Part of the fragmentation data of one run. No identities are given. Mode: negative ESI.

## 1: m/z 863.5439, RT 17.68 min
61.002 45.4 | 61.005 53.7 | 98.982 48.9 | 213.015 100.0 | 266.057 50.7 | 382.861 60.9 | 703.136 68.3

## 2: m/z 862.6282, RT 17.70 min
61.008 100.0 | 177.023 43.7 | 178.972 44.0 | 213.014 73.5 | 285.692 44.9 | 302.239 95.0 | 304.080 48.8 | 316.810 46.2 | 333.758 54.6 | 360.301 53.9 |
515.266 47.0 | 588.471 44.2 | 606.038 43.0

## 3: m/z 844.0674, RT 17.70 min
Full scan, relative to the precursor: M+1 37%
66.898 100.0 | 77.896 84.1 | 119.139 86.6 | 285.727 84.1

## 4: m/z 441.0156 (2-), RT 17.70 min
55.801 6.5 | 57.435 5.8 | 60.832 9.3 | 178.634 6.6 | 215.652 42.0 | 242.306 6.5 | 261.348 6.4 | 302.198 8.5 | 441.016 100.0

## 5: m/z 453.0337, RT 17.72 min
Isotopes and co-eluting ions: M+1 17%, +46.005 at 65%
61.006 15.8 | 61.009 8.9 | 112.985 37.2 | 143.011 27.5 | 180.973 8.5 | 213.014 53.2 | 453.035 100.0

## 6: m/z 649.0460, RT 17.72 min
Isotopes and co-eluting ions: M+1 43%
61.991 16.1 | 81.038 13.3 | 125.828 13.0 | 149.017 14.9 | 217.940 48.3 | 244.232 15.2 | 312.662 13.8 | 649.046 100.0

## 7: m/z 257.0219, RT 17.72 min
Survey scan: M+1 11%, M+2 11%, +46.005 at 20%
147.083 7.9 | 210.950 9.6 | 213.015 100.0 | 216.990 18.2 | 218.919 17.6 | 236.998 10.7 | 257.025 85.4

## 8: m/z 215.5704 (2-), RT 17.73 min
58.999 28.2 | 59.648 29.9 | 60.655 50.5 | 61.905 35.7 | 70.180 32.7 | 79.125 27.7 | 83.238 31.7 | 96.729 34.4 | 111.186 31.8 | 125.872 39.7 |
128.586 35.6 | 128.995 40.1 | 166.992 92.4 | 194.988 100.0 | 218.895 51.5 | 218.917 43.8

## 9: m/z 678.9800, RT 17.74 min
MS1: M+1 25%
61.002 5.1 | 61.006 3.4 | 77.899 3.9 | 138.011 3.7 | 160.148 3.8 | 166.992 100.0 | 314.985 17.0 | 678.983 10.5

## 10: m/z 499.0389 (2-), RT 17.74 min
55.285 14.6 | 61.009 25.8 | 88.713 13.4 | 91.780 13.3 | 93.669 15.6 | 121.885 15.6 | 139.939 16.4 | 414.351 15.7 | 453.033 100.0 | 496.517 20.5

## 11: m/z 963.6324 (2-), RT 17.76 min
210.017 25.0 | 214.921 100.0 | 227.203 17.7 | 275.497 11.9 | 308.502 11.0 | 475.440 13.8 | 515.416 12.9 | 596.356 12.5 | 1070.049 12.7

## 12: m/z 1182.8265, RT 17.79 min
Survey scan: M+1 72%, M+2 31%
118.109 88.1 | 147.864 74.3 | 167.167 99.1 | 197.129 100.0 | 369.330 88.4 | 967.575 97.4

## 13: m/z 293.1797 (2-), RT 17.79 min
56.909 1.8 | 61.011 2.6 | 64.638 1.7 | 92.995 2.4 | 96.959 53.5 | 108.651 1.8 | 153.510 2.0 | 193.160 3.5 | 204.455 1.7 | 214.782 16.1 |
229.028 3.7 | 252.989 4.0 | 272.997 2.2 | 293.180 100.0

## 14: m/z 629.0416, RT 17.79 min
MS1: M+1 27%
61.009 27.1 | 77.098 11.1 | 214.762 75.2 | 214.787 36.0 | 274.926 12.1 | 629.040 100.0

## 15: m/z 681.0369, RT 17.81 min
61.002 32.9 | 61.005 27.5 | 100.917 20.4 | 116.866 16.3 | 452.032 24.0 | 502.343 19.0 | 533.024 21.2 | 681.037 100.0

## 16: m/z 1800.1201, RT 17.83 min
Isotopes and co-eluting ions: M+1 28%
129.216 42.8 | 135.726 44.2 | 203.499 58.2 | 205.190 56.2 | 218.817 100.0 | 218.839 77.3 | 221.171 52.0 | 258.959 50.7 | 1800.134 68.8

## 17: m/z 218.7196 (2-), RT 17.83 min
50.932 21.0 | 60.721 22.7 | 101.848 22.0 | 132.989 23.8 | 135.331 22.1 | 142.248 21.7 | 170.987 64.6 | 178.992 49.7 | 190.989 34.0 | 195.956 21.6 |
198.982 100.0 | 199.000 44.7 | 217.148 78.8

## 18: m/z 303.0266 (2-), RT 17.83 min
60.721 28.4 | 62.354 22.1 | 71.947 21.5 | 72.580 21.2 | 75.457 21.4 | 184.069 20.1 | 185.786 19.7 | 216.990 43.5 | 217.143 50.7 | 225.612 20.4 |
254.984 22.5 | 257.020 100.0 | 266.509 23.2 | 282.980 27.3

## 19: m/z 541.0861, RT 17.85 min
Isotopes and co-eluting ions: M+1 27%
93.009 4.1 | 213.014 49.6 | 217.028 17.7 | 407.669 4.3 | 497.095 100.0 | 500.496 4.4

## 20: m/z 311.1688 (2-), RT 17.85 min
55.037 1.9 | 60.707 2.5 | 93.389 2.2 | 97.328 2.0 | 183.011 8.6 | 217.419 6.4 | 290.983 9.6 | 311.169 100.0

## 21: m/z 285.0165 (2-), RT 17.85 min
68.672 7.0 | 107.390 7.3 | 130.865 6.9 | 156.823 7.0 | 178.991 8.4 | 211.229 8.0 | 216.989 10.5 | 217.307 29.2 | 236.172 7.4 | 236.926 8.4 |
244.984 18.6 | 256.993 11.2 | 257.022 100.0 | 264.990 23.6 | 300.561 8.9

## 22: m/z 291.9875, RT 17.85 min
61.015 6.5 | 146.058 3.6 | 219.015 4.1 | 228.025 93.9 | 291.987 100.0

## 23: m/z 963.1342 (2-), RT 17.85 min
160.524 60.9 | 210.019 53.9 | 288.180 66.3 | 302.192 100.0 | 1027.226 68.3 | 1502.282 56.8

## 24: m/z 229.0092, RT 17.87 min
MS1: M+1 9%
229.009 100.0

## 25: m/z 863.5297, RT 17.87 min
61.003 54.9 | 65.974 30.1 | 168.803 34.5 | 213.014 100.0 | 298.238 33.3 | 315.899 30.7 | 347.704 30.7

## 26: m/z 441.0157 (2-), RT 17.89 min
50.287 5.1 | 51.769 5.3 | 61.006 12.7 | 199.037 6.2 | 266.666 5.9 | 441.017 100.0

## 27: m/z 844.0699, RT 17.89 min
61.005 100.0 | 110.948 47.0 | 160.847 49.8 | 439.902 44.2 | 515.152 52.3

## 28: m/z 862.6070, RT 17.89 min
63.061 47.2 | 97.961 44.4 | 101.066 39.5 | 175.929 41.8 | 189.163 43.6 | 204.840 52.3 | 213.014 53.2 | 218.900 64.0 | 218.923 100.0

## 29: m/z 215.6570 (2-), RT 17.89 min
57.145 22.8 | 74.259 24.9 | 103.399 30.6 | 119.789 28.1 | 125.873 100.0 | 128.995 27.8 | 157.863 31.7 | 166.992 55.9 | 194.988 55.3 | 195.006 32.2 |
218.890 49.5 | 218.912 51.7 | 234.962 27.2

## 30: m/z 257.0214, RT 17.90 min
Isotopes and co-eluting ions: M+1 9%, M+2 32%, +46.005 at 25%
201.819 6.4 | 210.950 6.8 | 213.014 72.3 | 216.992 16.2 | 236.996 11.5 | 257.024 100.0

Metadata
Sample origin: Mus musculus
Mass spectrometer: Thermo Q Exactive HF-X Orbitrap
Sample: method: reversed phase C18 lipidomics, positive/negative switching; extract: water/methanol/MTBE liquid-liquid partition; strain: C57BL/6J; material: liver; genotype: wild type; experimental factor(s): p53 +/+
Data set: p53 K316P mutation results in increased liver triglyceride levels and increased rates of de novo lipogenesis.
